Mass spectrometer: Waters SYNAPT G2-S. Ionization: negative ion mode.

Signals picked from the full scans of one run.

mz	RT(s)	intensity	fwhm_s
602.186	132	8.3e2	6
245.365	132	5.6e2	6
120.045	132	5.0e2	7
309.969	132	4.9e2	5
463.090	134	5.1e3	5
521.109	134	3.9e3	4
563.142	134	3.8e3	5
270.008	134	3.7e3	7
341.088	134	3.5e3	5
709.110	134	3.5e3	5
776.153	134	2.4e3	5
377.146	134	2.2e3	13
188.093	134	2.1e3	5
336.113	134	1.4e3	17
435.142	134	1.4e3	7
661.111	134	8.6e2	11
212.366	134	8.6e2	9
218.014	134	4.6e2	10
647.180	135	3.8e3	7
331.952	135	2.7e3	20
449.110	135	2.4e3	3
279.102	135	2.0e3	5
513.072	135	1.5e3	6
226.018	135	1.4e3	5
150.032	135	1.0e3	4
345.120	135	8.9e2	8
371.098	135	8.6e2	5
292.123	135	7.7e2	9
350.130	135	6.8e2	10
389.182	136	5.4e3	4
327.110	136	2.5e3	4
380.931	136	1.5e3	15
482.172	136	1.2e3	8
645.189	136	1.2e3	5
322.134	136	1.1e3	6
245.478	136	8.0e2	6
284.027	136	6.1e2	12
500.136	137	4.2e3	4
529.067	137	1.7e3	3
223.064	137	1.7e3	7
261.125	137	1.4e3	6
245.459	137	1.2e3	8
369.030	137	1.2e3	3
297.062	137	1.1e3	8
433.172	137	7.7e2	10
212.297	137	5.9e2	14
288.092	137	5.6e2	8
245.417	137	4.5e2	11
162.056	138	4.5e3	5
321.155	138	1.9e3	13
343.103	138	1.3e3	4
348.112	138	7.2e2	16
420.185	138	5.7e2	5
245.524	138	5.1e2	6
245.121	138	3.5e2	8
318.102	139	5.4e3	4
353.034	139	3.9e3	7
207.066	139	2.7e3	4
167.035	139	2.5e3	9
248.096	139	1.5e3	6
228.124	139	1.1e3	5
163.076	139	1.0e3	3
212.416	139	6.3e2	8
103.003	139	5.6e2	5
260.114	139	5.3e2	8
245.147	139	4.8e2	11
111.008	139	3.9e2	10
273.091	140	5.0e3	4
417.177	140	3.4e3	11
263.023	140	2.5e3	6
161.024	140	1.3e3	5
351.019	140	1.3e3	10
240.981	140	1.3e3	6
630.189	140	1.0e3	11
329.089	140	9.8e2	4
344.183	140	7.6e2	6
212.379	140	6.1e2	8
446.995	141	4.7e3	8
376.144	141	4.4e3	6
330.066	141	3.9e3	4
405.214	141	3.1e3	6
449.109	141	2.7e3	5
461.073	141	2.0e3	6
378.159	141	1.8e3	15
557.062	141	1.6e3	3
237.080	141	1.5e3	5
397.116	141	1.2e3	5
614.193	141	1.1e3	8
369.117	141	1.1e3	7
181.014	141	7.7e2	7
245.542	141	6.6e2	15
164.071	142	5.4e3	4
352.144	142	2.2e3	5
615.071	142	1.6e3	6
147.045	142	1.2e3	6
285.040	142	1.2e3	5
213.076	143	4.6e3	5
399.040	143	3.0e3	5
261.044	143	2.6e3	5
211.061	143	2.3e3	5
